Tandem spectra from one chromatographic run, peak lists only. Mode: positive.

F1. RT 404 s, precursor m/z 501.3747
#Product m/z	INTENSITY
99.0798	2
99.1179	1
115.0732	1
134.1304	2
147.1209	1
187.1477	1
200.1005	1
201.1279	1
204.1613	1
220.1767	1
231.1608	1
261.2222	1
325.2081	1
337.1024	1
349.2538	1
395.2204	1
397.3136	1
403.1755	1
404.2355	2
422.3080	1
427.1267	1
433.1910	1
443.3340	3
444.2537	1
446.3292	1
448.3300	1
449.8170	1
459.2834	1
461.2713	1
461.3089	1
481.4050	1
493.3389	2
498.2997	1
499.0504	1
499.3358	2
501.3748	100

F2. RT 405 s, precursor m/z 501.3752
#Product m/z	INTENSITY
85.1008	2
157.0201	1
158.9699	1
159.0978	1
169.0790	1
175.1356	1
191.1285	1
207.0991	1
215.1769	1
233.0786	1
242.1915	1
265.0748	1
284.8925	1
309.1723	2
315.0533	1
316.6582	1
322.8888	1
329.1548	1
337.0316	1
344.1295	1
344.8006	1
363.7888	1
391.7904	1
399.2376	1
407.3325	1
410.2771	1
413.2999	1
421.2419	1
431.2830	1
444.3447	2
462.5628	1
463.7347	1
475.3258	1
494.5759	1
499.3784	1
501.3722	100

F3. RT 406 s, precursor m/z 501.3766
#Product m/z	INTENSITY
87.0439	1
117.0889	1
137.1319	1
158.9661	1
164.9353	1
175.1338	2
177.1430	1
217.1076	1
226.9508	2
239.2041	1
263.0806	1
275.1080	1
284.1845	1
288.8537	1
295.1087	1
311.2822	1
318.2101	1
329.3059	1
356.8732	1
365.1053	1
366.8661	1
389.2701	1
397.2344	1
397.2893	1
443.3319	2
444.3360	2
448.5342	1
454.9105	1
455.1795	1
458.7594	1
485.3678	1
493.3377	2
495.7185	1
499.3029	1
499.3486	2
501.3752	100

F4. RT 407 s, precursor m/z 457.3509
#Product m/z	INTENSITY
83.0858	1
90.9712	2
97.0699	1
116.0836	1
133.1054	1
143.0764	1
143.1128	2
161.0263	2
175.1471	2
188.1513	1
189.1516	1
197.0787	1
198.1348	1
199.1498	1
207.1843	1
210.1167	1
215.1476	2
229.0960	1
229.1680	2
233.1340	1
233.1515	1
251.1482	1
271.0958	1
311.1894	1
311.2534	1
322.8832	1
337.1040	2
395.3215	1
412.2979	1
416.1773	1
438.3626	1
441.3142	2
450.8201	1
452.0647	1
455.3493	6
457.3502	100

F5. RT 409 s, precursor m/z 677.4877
#Product m/z	INTENSITY
81.0712	2
122.0949	2
140.1277	1
209.1192	2
226.9458	2
233.0815	1
251.0981	2
291.2010	3
333.2056	1
335.0125	2
337.1055	22
338.1050	5
355.2858	5
358.8378	2
360.2614	2
364.2305	1
364.9918	1
365.0956	2
365.1349	27
366.1420	7
367.2524	2
381.2362	2
388.8587	2
431.7745	2
441.3060	2
487.3106	2
494.8225	3
495.7820	2
516.2958	1
600.3569	1
601.5175	2
619.4435	2
632.0563	2
674.8783	2
675.4460	2
677.4803	100

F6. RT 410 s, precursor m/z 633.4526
#Product m/z	INTENSITY
105.0355	1
107.0884	2
149.1349	1
152.0470	1
158.9639	1
176.9771	1
186.9189	1
200.0342	1
203.0655	2
220.9373	1
226.9545	1
245.1393	1
264.2445	1
311.2732	2
321.3291	1
337.1071	2
338.2264	2
346.1407	2
369.2632	1
383.7012	1
430.9146	2
438.2466	1
455.3538	2
479.3513	1
518.3252	1
527.8438	2
563.3306	2
630.2401	6
630.4996	2
631.1621	1
631.2403	3
631.3422	2
631.4141	5
631.4518	6
631.9159	2
633.4565	100

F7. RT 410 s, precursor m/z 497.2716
#Product m/z	INTENSITY
103.0419	16
131.0687	16
155.0999	11
158.9668	11
164.0785	12
164.9247	11
191.1837	13
197.0839	16
202.1664	15
218.1105	14
219.0613	16
226.9484	21
241.1067	9
291.2167	10
299.2293	12
302.2147	11
339.2296	11
354.0078	15
360.1782	12
369.2287	10
371.2404	18
410.2970	9
441.2159	10
453.9052	9
455.3536	11
457.3081	9
460.3053	34
460.8016	15
471.9231	10
479.3345	11
479.3946	19
480.3964	14
481.3966	14
494.1885	10
495.3130	18
497.2727	100

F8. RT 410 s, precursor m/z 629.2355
#Product m/z	INTENSITY
85.1014	7
89.0623	13
133.0823	13
139.0745	7
177.0959	7
177.1162	7
178.1141	7
183.0986	7
200.9467	6
223.0312	7
254.1008	9
261.1114	30
273.9421	6
279.2397	7
311.2596	10
312.2536	10
313.2028	7
325.1764	7
330.1866	7
337.1018	29
338.1077	62
410.1367	7
415.2542	9
419.2289	6
507.2237	7
517.7555	7
531.2991	6
577.0302	7
589.4063	9
609.4692	7
611.4774	14
612.4506	8
618.0292	7
626.6656	6
627.4126	11
629.2383	100

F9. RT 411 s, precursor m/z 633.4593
#Product m/z	INTENSITY
87.0290	2
130.9662	2
151.0775	1
158.9634	2
201.1594	1
261.1072	2
262.1204	2
319.1201	1
337.1046	4
347.2531	1
352.9774	1
362.9239	3
381.1773	1
388.8012	1
394.8257	1
400.2744	2
410.1289	1
432.2985	1
435.7865	2
445.2865	1
487.6699	1
513.2805	1
517.1384	1
564.1683	1
576.4396	2
594.2485	1
608.5422	1
618.7281	1
629.2377	1
630.2375	4
630.4001	2
630.4742	1
631.2054	3
631.2515	3
631.4144	3
633.4552	100

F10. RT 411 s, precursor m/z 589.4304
#Product m/z	INTENSITY
99.1182	1
117.0914	1
125.0887	1
153.0858	1
157.0818	1
177.1140	1
182.9401	1
186.9228	1
191.0612	1
227.1289	2
249.2120	1
305.2463	1
307.1079	2
310.2968	2
337.1082	2
355.2834	1
386.0032	2
391.1956	1
398.3450	1
416.3195	2
434.1121	2
478.2159	1
531.3928	1
534.0355	1
534.3701	1
553.2770	2
553.4201	1
569.3280	1
586.0284	1
586.3001	2
586.3370	1
586.4754	2
587.2474	3
587.3947	3
587.4905	1
589.4294	100

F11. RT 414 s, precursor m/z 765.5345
#Product m/z	INTENSITY
120.9769	2
143.1095	2
148.9593	1
155.1096	2
184.0762	2
195.0640	1
216.9261	1
226.9559	1
229.1397	1
260.1672	1
270.0994	1
271.1644	1
277.1027	1
289.1849	1
295.2198	2
337.1051	5
357.0176	1
365.1308	1
398.8573	2
417.3211	2
418.8999	1
448.3018	1
449.2607	4
454.3517	1
461.2894	1
503.3234	1
541.3046	1
557.2933	1
581.8458	1
651.1384	1
674.4081	1
684.5125	2
705.4905	1
727.8765	1
743.4061	2
765.5342	100

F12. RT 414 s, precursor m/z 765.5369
#Product m/z	INTENSITY
127.1535	2
137.1362	2
142.9468	2
149.0629	2
160.1216	2
184.0725	1
197.2250	2
259.1440	2
311.2181	1
325.2055	2
337.0754	1
337.1081	2
340.2178	2
341.2267	1
354.9978	1
355.2870	2
395.1373	2
430.9128	1
433.2370	1
449.2510	4
497.3242	2
503.3725	1
529.3074	2
545.3257	1
591.3043	2
631.1960	2
634.4322	2
699.2979	2
712.3266	2
743.4050	2
761.5959	1
762.4588	3
762.5695	2
763.1064	2
763.4046	2
765.5319	100

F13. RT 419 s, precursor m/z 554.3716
#Product m/z	INTENSITY
81.0273	3
99.0796	3
141.0576	3
163.1448	3
175.1319	5
186.1261	3
191.1038	5
206.1437	3
215.1441	4
233.0873	4
245.1842	3
253.1564	4
259.1508	2
311.2914	3
313.1661	3
330.9094	3
337.1175	5
345.2981	4
365.1387	3
431.3130	2
447.2795	3
449.9933	4
494.3371	4
505.2184	3
505.3137	3
526.3579	4
537.4388	3
551.3682	7
551.5773	2
552.2438	2
552.2739	2
552.3475	3
554.3729	100

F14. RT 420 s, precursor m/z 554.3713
#Product m/z	INTENSITY
84.0924	4
97.0652	2
133.0911	6
144.0897	3
150.1314	4
186.1239	3
204.9247	2
207.8565	2
215.1433	3
233.0777	4
240.9672	2
241.0572	2
242.2777	3
244.1739	5
250.9299	3
254.8633	2
270.2894	4
273.1384	2
283.2626	2
371.2535	4
372.8140	3
388.6582	2
390.2560	3
464.8227	2
489.8969	2
493.3250	4
498.3595	3
514.3548	2
540.5844	2
543.3716	3
551.3141	3
551.6495	2
551.8992	5
552.3107	2
554.3745	100

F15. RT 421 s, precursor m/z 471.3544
#Product m/z	INTENSITY
128.9543	31
147.1150	14
169.0956	15
200.9448	10
216.1143	10
216.1405	15
227.1557	13
244.8499	22
251.0488	11
261.1205	16
262.1180	42
270.8506	17
273.2186	15
299.2597	18
312.8613	9
323.2864	14
371.2762	16
383.3349	30
385.3369	10
421.1873	20
425.3449	44
429.4458	11
434.2454	11
435.3536	13
436.2719	14
452.3793	14
453.3340	100
454.3275	13
469.2726	10

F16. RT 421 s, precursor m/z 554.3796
#Product m/z	INTENSITY
80.9490	2
87.0442	2
175.1344	4
200.9480	3
201.1463	3
220.8876	2
223.1181	3
237.1098	3
244.1664	3
254.9041	3
261.1443	3
272.1223	3
302.2075	4
307.0143	3
313.2726	2
327.1686	2
337.1069	2
338.1078	3
411.2983	3
455.2722	4
457.0789	3
484.3483	3
487.5847	4
494.3159	3
495.2570	3
518.4276	3
537.4431	6
538.4398	2
547.8737	3
551.2730	3
551.3230	3
551.3943	5
552.3634	4
554.3745	100

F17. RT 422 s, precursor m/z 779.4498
#Product m/z	INTENSITY
131.0865	5
135.0027	6
144.0791	10
149.0958	5
150.0055	11
157.0765	7
163.0731	5
164.9305	8
186.9095	6
216.9809	6
257.1134	7
295.1080	6
335.0488	5
337.1086	38
357.8955	6
369.3031	7
375.0319	9
384.1706	5
438.7911	5
463.3155	5
465.3346	100
466.3015	8
466.3399	30
520.6924	5
523.2946	5
566.8676	5
617.2965	5
632.9625	8
707.5610	7
709.4570	6
714.7349	7
715.0578	5
775.5245	11
776.5434	13
776.6127	5
777.5490	7

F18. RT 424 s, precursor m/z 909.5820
#Product m/z	INTENSITY
87.0428	5
139.0731	5
228.9013	3
240.0300	3
244.8759	3
255.1014	4
269.1340	3
309.1660	4
338.1096	5
365.1335	8
367.1411	6
374.7052	4
385.2833	6
421.0602	4
439.2774	4
448.8023	4
477.2365	4
517.3040	4
552.5085	4
721.4673	5
748.4984	4
804.8587	4
849.5222	7
863.5790	13
864.5681	4
870.7925	5
899.8401	4
901.9396	4
905.4981	4
905.6362	7
906.5782	4
907.4827	4
907.5271	9
907.5745	4
907.6476	6
909.5792	100

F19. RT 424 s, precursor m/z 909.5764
#Product m/z	INTENSITY
86.0613	4
88.0477	3
90.9733	4
128.9504	3
164.9283	3
171.0869	3
226.9542	4
233.0771	7
244.8620	3
252.8583	3
283.1550	3
307.1516	3
323.2234	3
335.1157	3
401.2713	4
417.0400	3
452.8723	3
469.0540	3
469.2598	3
477.8756	3
480.2155	3
491.3361	4
508.7560	3
548.3730	3
621.2996	5
805.5383	4
807.4120	3
849.1570	3
853.5776	5
863.0566	3
863.5557	8
864.5807	11
864.8810	3
906.6112	6
907.5305	3
909.5757	100

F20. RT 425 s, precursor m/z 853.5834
#Product m/z	INTENSITY
91.9819	6
98.9743	7
131.0829	8
175.1578	8
184.9524	6
204.9238	7
215.1191	6
226.9453	6
231.1120	9
314.2126	6
341.1609	8
346.9622	6
351.2089	7
402.2716	9
431.9391	6
438.2877	6
441.2699	7
450.3023	6
450.9808	6
523.9506	6
540.8652	6
577.4130	7
685.1235	7
685.4206	6
703.7707	7
723.5214	6
733.8850	6
782.3712	7
806.5325	9
808.0092	12
849.4836	10
849.6525	6
850.0568	9
850.6433	6
851.5340	43
853.5825	100

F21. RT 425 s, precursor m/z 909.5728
#Product m/z	INTENSITY
141.1266	6
187.0773	3
207.0994	4
222.8840	5
226.9500	6
306.8591	4
324.8188	4
324.8972	5
340.8961	4
357.0305	3
365.1417	7
366.1409	4
367.1949	5
430.9010	4
437.2575	4
440.9542	4
460.2140	5
505.3190	4
506.1164	4
521.2892	4
587.0178	4
656.2615	4
663.4619	4
726.9467	6
753.3511	4
806.5284	5
848.2315	4
848.5416	4
856.8793	5
861.1874	4
863.5758	17
905.5927	6
905.9796	7
906.4901	5
907.6072	7
909.5731	100

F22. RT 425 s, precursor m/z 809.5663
#Product m/z	INTENSITY
165.0204	2
184.0746	3
186.9091	4
191.0697	2
200.9470	4
276.0434	2
315.2855	2
334.9081	2
337.1032	8
347.2675	3
353.2710	2
364.1288	2
370.1822	3
379.2739	2
381.3034	2
410.3169	2
420.8924	2
423.1740	5
479.2828	2
495.2578	3
501.0408	2
504.3114	2
527.3746	2
541.3033	2
569.9669	2
587.2851	3
592.3497	2
605.7925	2
612.9426	2
679.2734	2
713.8568	3
736.9305	3
741.8835	3
805.5497	2
807.5856	4
809.5601	100

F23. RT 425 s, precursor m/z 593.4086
#Product m/z	INTENSITY
95.0831	4
123.0469	7
127.1118	4
135.0839	5
141.0532	4
145.1058	4
183.1183	5
191.0529	7
197.1101	4
243.1042	6
247.2489	3
277.1451	6
304.9032	6
309.3278	4
314.8194	5
337.1040	4
337.2248	3
378.8236	3
394.3628	3
397.3485	5
399.2087	5
456.9674	3
495.3676	5
513.1093	5
522.8542	4
535.3495	4
569.7475	6
577.3588	4
589.4205	13
590.2911	5
590.4314	100
591.3012	9
591.3923	19
591.4359	21
591.6071	5
593.4071	72

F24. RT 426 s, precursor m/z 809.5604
#Product m/z	INTENSITY
89.0600	4
108.0862	6
144.1157	6
149.0598	6
164.9295	5
167.1015	4
197.9522	5
200.9490	3
226.9541	4
240.1183	4
249.1603	4
264.9332	4
337.0667	3
337.1124	6
338.1149	5
381.2621	3
403.1921	4
407.8036	5
426.3452	3
449.3019	4
464.2453	3
492.3540	5
547.2590	4
608.8154	5
631.4067	3
726.6100	3
730.5657	3
787.9453	3
805.5624	4
805.6094	8
806.4821	5
806.5530	4
806.6122	4
807.0539	3
807.2596	4
809.5620	100

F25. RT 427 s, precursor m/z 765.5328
#Product m/z	INTENSITY
90.9769	2
133.0841	2
150.1305	2
159.1144	2
179.1344	2
180.0375	1
226.9459	2
238.1084	2
246.1280	1
261.1103	1
294.9448	2
309.0722	2
337.1054	3
345.1640	1
352.8960	1
354.0170	2
371.8985	2
401.8031	1
421.2401	2
449.3011	16
450.3049	2
452.2188	1
453.2987	2
504.8643	1
520.2729	1
545.0898	3
563.8297	3
612.4581	2
679.4227	2
721.8509	2
749.4251	1
752.7567	1
760.5546	2
761.5128	2
761.6008	1
765.5349	100

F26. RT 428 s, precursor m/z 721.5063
#Product m/z	INTENSITY
101.0976	2
121.0630	2
133.0643	1
150.1277	1
175.9554	1
176.0706	2
177.1068	2
184.0765	2
217.1050	1
226.0573	2
226.9508	2
291.2246	2
337.1035	3
342.2131	2
363.9272	2
365.1332	2
376.8304	2
377.3013	1
403.2916	1
429.5209	1
435.1871	1
439.3184	2
476.7764	2
491.3298	1
514.3130	1
560.4526	2
597.3234	1
641.2667	1
676.9408	1
679.2322	2
717.5331	1
717.9657	1
718.7905	1
719.4577	2
719.5633	2
721.5076	100

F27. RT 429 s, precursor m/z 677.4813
#Product m/z	INTENSITY
88.0507	1
90.9799	3
143.0881	1
148.0002	1
174.1162	2
184.0785	1
205.0803	1
215.1208	1
250.1713	1
257.1968	1
261.1250	1
263.1588	1
282.8330	1
307.2592	1
337.1056	10
338.1176	3
349.2508	1
362.4062	1
365.1364	25
366.1395	4
367.1516	1
389.2061	1
436.8285	2
437.2013	1
461.1534	1
483.3906	1
495.3538	1
543.3029	1
613.4034	1
614.4157	1
622.4039	1
635.4045	1
674.4443	1
674.6603	1
675.4268	2
677.4822	100

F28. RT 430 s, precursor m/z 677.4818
#Product m/z	INTENSITY
87.0432	1
89.0633	1
135.1136	1
164.9306	1
191.1784	1
200.9533	1
203.1410	2
205.0819	1
209.1159	1
216.9294	1
239.1492	1
243.0849	2
286.2755	1
337.1057	20
338.1113	4
341.1820	1
355.2162	1
365.1358	27
366.0764	2
366.1394	4
367.1281	2
373.2751	1
376.8402	1
424.0603	2
501.3443	1
532.8362	1
533.2597	1
537.4887	1
548.2433	1
553.2923	1
580.7200	1
669.4626	1
674.4329	1
675.3832	2
675.4542	4
677.4798	100

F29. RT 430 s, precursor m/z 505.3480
#Product m/z	INTENSITY
93.0707	3
159.0844	2
161.0979	2
164.9292	4
194.1083	2
204.9211	3
211.9682	3
216.9214	1
218.0935	2
226.9531	2
242.8931	2
243.1784	2
254.8949	2
281.2527	2
309.1626	3
337.1708	1
346.8066	2
355.2101	1
368.0883	2
378.2066	2
395.3297	2
415.2447	3
436.2844	2
437.3569	3
439.0486	2
458.2818	2
460.7911	1
466.3514	2
467.3527	5
486.7871	2
502.3355	3
502.3857	12
503.2827	1
503.3355	5
503.3705	6
505.3496	100

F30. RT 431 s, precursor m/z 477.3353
#Product m/z	INTENSITY
90.9785	2
162.1427	3
167.1798	3
173.0964	3
188.1081	2
232.2385	4
233.0380	3
251.0464	27
252.0557	4
253.0582	3
272.2491	3
307.1141	13
308.0745	5
308.1178	3
342.9357	2
363.1686	11
363.2214	3
364.1729	3
365.1736	5
366.4216	2
384.3611	6
419.2350	16
440.3181	3
456.3395	3
459.2840	2
461.2189	3
469.1508	4
471.5316	2
474.3459	3
475.1342	4
475.2514	5
475.2979	12
475.3829	2
477.3375	100

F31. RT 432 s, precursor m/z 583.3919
#Product m/z	INTENSITY
89.0611	2
107.0686	2
111.1148	2
117.0908	3
133.0865	8
135.0988	3
141.1671	2
152.0932	2
186.1293	3
196.9784	2
215.1429	2
267.1522	3
270.3134	3
270.9548	3
271.8892	2
273.1920	5
275.0478	2
291.2169	2
310.8889	2
366.1541	2
367.2704	3
378.4530	3
405.2471	2
430.8251	2
483.3797	2
485.3126	2
505.3366	5
519.2659	4
548.8929	3
554.8495	3
567.4501	10
568.4146	3
580.3745	2
581.3705	3
581.4226	3
583.3955	100

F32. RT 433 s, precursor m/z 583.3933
#Product m/z	INTENSITY
89.0625	2
117.0917	2
135.0053	2
157.1055	2
177.1323	2
239.1320	2
331.2274	1
337.1204	3
353.2207	1
367.1447	1
377.0891	2
379.9095	2
381.1002	1
400.9078	2
450.8152	2
470.8322	2
485.3553	1
517.3202	1
555.3858	2
564.3995	2
567.4565	3
580.9118	2
580.9599	3
581.3392	2
581.4078	2
583.3917	100

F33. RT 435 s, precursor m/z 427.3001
#Product m/z	INTENSITY
109.0668	5
109.1015	8
141.9873	11
143.0858	8
169.1066	5
176.0637	5
189.0949	9
195.1167	7
226.9521	7
252.1860	5
271.9074	7
308.9667	11
314.2406	6
325.3327	8
328.8164	10
347.9633	5
362.9181	5
365.1367	6
369.3200	6
371.1229	5
379.3083	5
392.3642	8
409.3553	10
425.0742	6
425.2094	5
425.2866	7
427.3065	100

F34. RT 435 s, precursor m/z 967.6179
#Product m/z	INTENSITY
142.9505	3
198.0854	4
204.9308	5
218.0913	3
222.9630	7
226.9525	6
231.1406	3
234.0785	3
308.0520	3
356.8444	3
377.1731	6
383.2351	3
403.1941	3
404.1631	3
458.8622	4
537.3470	3
589.3576	3
603.4133	3
730.1656	4
730.9893	3
739.4594	4
873.0073	3
878.9103	3
898.4443	3
920.5530	4
921.6206	8
922.6256	9
923.6100	3
924.8923	4
946.6763	4
950.9285	3
950.9850	3
963.6454	10
965.5209	4
965.6417	9
967.6244	100

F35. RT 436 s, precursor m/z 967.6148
#Product m/z	INTENSITY
87.0425	7
165.0149	3
177.0085	3
181.1225	4
195.1217	3
198.0966	4
203.1270	3
204.1348	3
216.9375	4
226.9511	10
257.1683	3
283.2611	3
337.1024	4
346.8968	3
367.1596	4
399.1296	3
608.8851	3
640.3479	4
650.3289	3
705.4507	4
719.3194	3
724.8392	5
734.8305	3
738.2057	4
754.1459	6
763.5879	4
770.0484	3
818.5824	3
863.5593	4
890.8651	3
910.4872	3
921.6083	12
922.6228	7
962.6460	3
965.6310	6
967.6225	100

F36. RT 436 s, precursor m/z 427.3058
#Product m/z	INTENSITY
90.9797	4
98.9182	4
191.1162	8
224.0076	4
299.1467	4
301.2075	4
313.2097	4
371.3560	6
385.2051	3
391.3289	4
411.3139	4
424.4876	3
425.2807	19
427.3036	100

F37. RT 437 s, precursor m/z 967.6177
#Product m/z	INTENSITY
87.0436	3
161.0161	2
197.1115	2
198.0863	3
212.1444	3
226.9515	4
227.9539	2
241.1047	5
244.8704	3
261.1847	3
328.8441	2
341.0572	3
415.3346	2
442.8762	2
509.3282	2
519.3511	2
523.4756	2
538.2688	3
550.1571	2
563.8518	2
633.3451	3
677.3188	3
680.5226	3
764.4745	2
821.5278	3
844.4833	2
848.4745	3
864.5798	3
876.6042	2
921.5942	7
922.6201	8
937.3044	2
963.6641	5
964.6092	3
965.6956	2
967.6148	100

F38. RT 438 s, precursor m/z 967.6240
#Product m/z	INTENSITY
87.0437	6
138.1385	5
174.9496	4
175.1350	4
222.9373	3
226.9558	9
242.9298	4
243.1026	4
294.9397	4
337.1048	4
359.9365	5
396.9420	4
459.8672	3
477.3259	4
483.1670	3
492.2866	4
496.0070	4
531.3082	3
559.0106	4
563.2906	3
563.4699	5
583.3247	4
627.2180	6
657.2966	4
671.3897	3
694.8306	4
754.8763	4
858.9917	4
878.5554	5
902.4210	4
921.6306	10
922.6249	6
963.6370	8
963.6814	9
965.5569	5
967.6235	100

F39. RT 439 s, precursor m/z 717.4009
#Product m/z	INTENSITY
140.0675	6
144.1122	8
159.0336	6
171.0456	6
189.1642	5
197.0838	5
217.0838	5
227.9606	6
229.1361	7
235.1416	6
244.1674	7
246.2264	5
286.9071	5
337.1037	100
337.1703	9
363.7534	6
363.9597	6
375.2010	6
379.9616	7
403.2820	13
404.2500	6
404.2964	10
408.2733	12
442.8744	9
495.8379	5
511.3687	5
514.8816	6
601.3224	8
612.4155	5
695.4947	6
696.5967	9
699.0662	6
713.4840	5
714.4592	15
715.6123	6
717.4117	10

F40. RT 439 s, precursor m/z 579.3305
#Product m/z	INTENSITY
115.0663	7
145.0054	9
147.1199	7
162.9297	7
164.9681	8
175.1393	9
180.9894	62
181.9931	8
188.9956	26
190.9948	12
191.0700	10
199.0001	9
216.9899	37
219.0009	14
235.0030	61
237.0486	15
244.9859	19
262.9941	100
264.0038	14
312.8514	14
319.0556	10
338.1226	14
349.1707	14
353.2325	8
375.1205	11
393.1423	9
406.2333	12
449.1875	36
505.2578	56
506.3002	8
507.2600	9
523.2685	20
523.3805	8
524.2833	10
543.3967	9
579.3359	85

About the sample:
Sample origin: Homo sapiens
MS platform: maXis
Study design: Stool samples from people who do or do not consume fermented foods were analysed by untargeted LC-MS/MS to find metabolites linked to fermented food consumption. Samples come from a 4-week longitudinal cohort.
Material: feces
Data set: Danone fermentation study
